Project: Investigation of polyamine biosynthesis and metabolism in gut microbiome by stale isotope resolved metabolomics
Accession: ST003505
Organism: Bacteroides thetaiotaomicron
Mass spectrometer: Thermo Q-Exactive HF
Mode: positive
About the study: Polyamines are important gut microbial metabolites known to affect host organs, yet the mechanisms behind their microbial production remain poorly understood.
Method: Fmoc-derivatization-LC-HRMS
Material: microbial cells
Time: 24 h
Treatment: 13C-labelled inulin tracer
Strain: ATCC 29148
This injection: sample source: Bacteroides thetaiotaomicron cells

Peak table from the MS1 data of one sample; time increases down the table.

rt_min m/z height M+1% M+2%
17.25 88.024 9.0e5 - -
17.25 148.977 7.9e5 - -
17.27 84.960 3.7e6 - -
17.27 143.043 2.3e6 - -
17.27 242.932 1.1e6 - -
17.28 77.999 7.3e5 - -
17.29 89.507 1.4e6 - -
17.30 182.985 3.5e6 - -
17.30 99.014 1.3e6 - -
17.31 247.943 2.9e6 - -
17.31 94.046 2.4e6 - -
17.31 143.047 1.2e6 - -
17.31 150.014 9.1e5 - -
17.33 143.034 1.0e6 - -
17.33 111.969 8.4e5 - -
17.34 110.020 6.9e6 - -
17.34 101.079 1.7e6 - -
17.35 110.020 6.8e6 - -
17.35 118.984 3.6e6 - -
17.35 97.515 1.4e6 - -
17.35 97.008 1.2e6 - -
17.35 110.522 7.2e5 - -
17.37 106.992 3.0e6 - -
17.41 97.008 1.7e6 - -
17.42 97.515 1.3e6 - -
17.43 158.961 2.2e6 - -
17.43 94.046 1.5e6 - -
17.44 131.974 1.4e6 - -
17.44 143.046 7.9e5 - -
17.46 110.020 5.4e6 - -
17.46 88.024 1.0e6 - -
17.51 125.986 6.7e6 - -
17.51 207.985 2.0e6 - -
17.51 130.967 1.4e6 - -
17.52 111.039 2.2e6 - -
17.52 94.046 1.6e6 - -
17.52 79.018 1.5e6 - -
17.55 97.008 1.8e6 - -
17.55 141.959 2.8e6 - -
17.55 102.510 1.8e6 - -
17.57 125.986 6.4e6 - -
17.58 110.020 4.0e6 - -
17.60 84.960 3.4e6 - -
17.60 97.008 2.2e6 - -
17.60 125.003 9.2e5 - -
17.62 159.969 1.1e6 - -
17.64 110.020 3.2e6 - -
17.66 130.159 1.3e6 - -
17.66 88.024 9.1e5 - -
17.67 125.986 5.6e6 - -
17.67 110.020 2.8e6 - -
17.73 84.960 3.2e6 - -
17.75 99.532 6.9e6 - -
17.75 102.034 1.2e6 - -
17.77 162.998 9.1e5 - -
17.78 125.986 5.7e6 - -
17.78 78.998 2.5e6 - -
17.79 84.960 2.6e6 - -
17.81 94.046 7.9e5 - -
17.83 130.159 1.3e6 - -
17.84 122.019 9.2e5 - -
17.85 97.008 2.9e6 - -
17.88 78.998 2.8e6 - -
17.89 125.986 4.7e6 - -
17.92 101.079 1.5e6 - -
17.93 90.526 6.2e6 - -
17.94 99.532 6.1e6 - -
17.96 106.992 2.0e6 - -
17.97 84.960 3.1e6 - -
17.99 97.008 3.1e6 - -
18.00 125.986 4.7e6 - -
18.00 84.960 2.9e6 - -
18.01 90.526 6.1e6 - -
18.04 125.986 4.3e6 - -
18.04 78.998 2.8e6 - -
18.09 84.960 3.0e6 - -
18.09 101.080 1.3e6 - -
18.13 99.532 6.1e6 - -
18.13 125.986 4.8e6 - -
18.13 101.079 1.6e6 - -
18.13 139.982 1.5e6 - -
18.13 121.065 1.0e6 - -
18.15 78.998 2.3e6 - -
18.17 84.960 2.9e6 - -
18.17 106.992 1.8e6 - -
18.19 138.034 7.3e5 - -
18.20 90.526 5.5e6 - -
18.20 78.998 2.7e6 - -
18.21 88.024 1.0e6 - -
18.23 101.080 1.4e6 - -
18.24 84.960 2.9e6 - -
18.28 98.512 5.5e6 - -
18.28 125.986 4.7e6 - -
18.31 90.526 6.7e6 - -
18.32 101.079 1.6e6 - -
18.33 148.019 6.7e6 - -
18.33 84.960 3.0e6 - -
18.37 97.008 3.3e6 - -
18.37 101.079 1.4e6 - -
18.37 97.992 8.1e5 - -
18.39 97.008 2.7e6 - -
18.39 101.079 1.6e6 - -
18.40 148.019 6.1e6 - -
18.45 125.986 4.0e6 - -
18.48 90.526 6.7e6 - -
18.48 99.532 5.8e6 - -
18.48 98.512 4.7e6 - -
18.48 125.986 4.7e6 - -
18.48 121.065 1.2e6 - -
18.48 110.020 1.1e6 - -
18.48 118.984 1.1e6 - -
18.51 78.998 2.6e6 - -
18.52 148.019 6.2e6 - -
18.52 84.960 2.9e6 - -
18.53 90.526 5.3e6 - -
18.53 98.512 4.5e6 - -
18.53 127.989 9.3e5 - -
18.54 125.986 4.5e6 - -
18.56 98.512 3.9e6 - -
18.58 101.079 1.5e6 - -
18.59 84.960 2.9e6 - -
18.64 121.065 8.7e5 - -
18.65 98.513 4.1e6 - -
18.66 78.998 2.6e6 - -
18.69 113.964 3.5e6 - -
18.69 97.008 3.1e6 - -
18.71 79.018 1.2e6 - -
18.74 84.960 2.9e6 - -
18.75 99.532 5.3e6 - -
18.76 97.008 2.7e6 3 -
18.76 78.998 2.5e6 - -
18.77 148.019 6.3e6 - -
18.77 90.526 5.8e6 - -
18.77 98.512 4.3e6 - -
18.78 125.986 4.3e6 - -
18.81 78.998 2.4e6 - -
18.83 98.512 3.7e6 - -
18.83 84.960 3.1e6 - -
18.84 99.532 4.7e6 - -
18.85 79.018 1.2e6 - -
18.87 113.964 3.5e6 - -
18.93 90.526 5.9e6 - -
18.93 98.512 3.9e6 - -
18.95 97.008 2.8e6 - -
18.96 148.019 6.2e6 - -
18.96 118.984 8.8e5 - -
18.97 99.532 5.3e6 - -
18.97 82.538 2.2e6 - -
19.00 125.986 4.4e6 - -
19.00 118.087 2.0e6 - -
19.02 90.526 6.8e6 - -
19.02 101.079 1.5e6 - -
19.02 130.159 1.3e6 - -
19.02 121.065 1.2e6 - -
19.04 99.532 5.5e6 - -
19.04 98.512 3.7e6 - -
19.08 84.960 3.0e6 - -
19.10 90.526 6.3e6 - -
19.10 78.998 2.3e6 - -
19.11 79.018 1.2e6 - -
19.12 78.998 2.3e6 - -
19.12 88.024 1.0e6 - -
19.14 101.079 1.3e6 - -
19.17 84.960 2.9e6 - -
19.18 79.018 1.1e6 - -
19.21 101.079 1.3e6 - -
19.23 84.960 2.7e6 - -
19.23 101.080 1.5e6 - -
19.26 113.964 2.9e6 - -
19.26 121.065 9.5e5 - -
19.27 84.960 2.8e6 - -
19.27 97.008 2.8e6 - -
19.27 78.998 2.4e6 - -
19.28 148.019 6.4e6 - -
19.28 90.526 6.0e6 - -
19.28 99.532 5.4e6 - -
19.28 125.986 4.6e6 - -
19.30 98.512 3.2e6 - -
19.31 125.986 4.3e6 - -
19.35 97.008 3.0e6 - -
19.38 90.526 5.1e6 - -
19.38 98.512 3.0e6 - -
19.38 97.008 2.8e6 - -
19.39 118.087 2.1e6 - -
19.40 84.960 2.9e6 2 -
19.46 125.986 4.2e6 - -
19.47 148.019 5.9e6 - -
19.47 90.526 5.2e6 - -
19.47 84.960 2.8e6 - -
19.47 113.964 2.7e6 - -
19.47 118.984 8.3e5 - -
19.57 125.003 7.7e5 - -
19.58 84.960 3.0e6 - -
19.58 113.964 2.5e6 - -
19.60 84.960 2.8e6 - -
19.61 99.532 5.7e6 - -
19.61 90.526 6.8e6 - -
19.61 148.019 5.9e6 - -
19.61 125.986 4.3e6 - -
19.61 98.512 3.3e6 - -
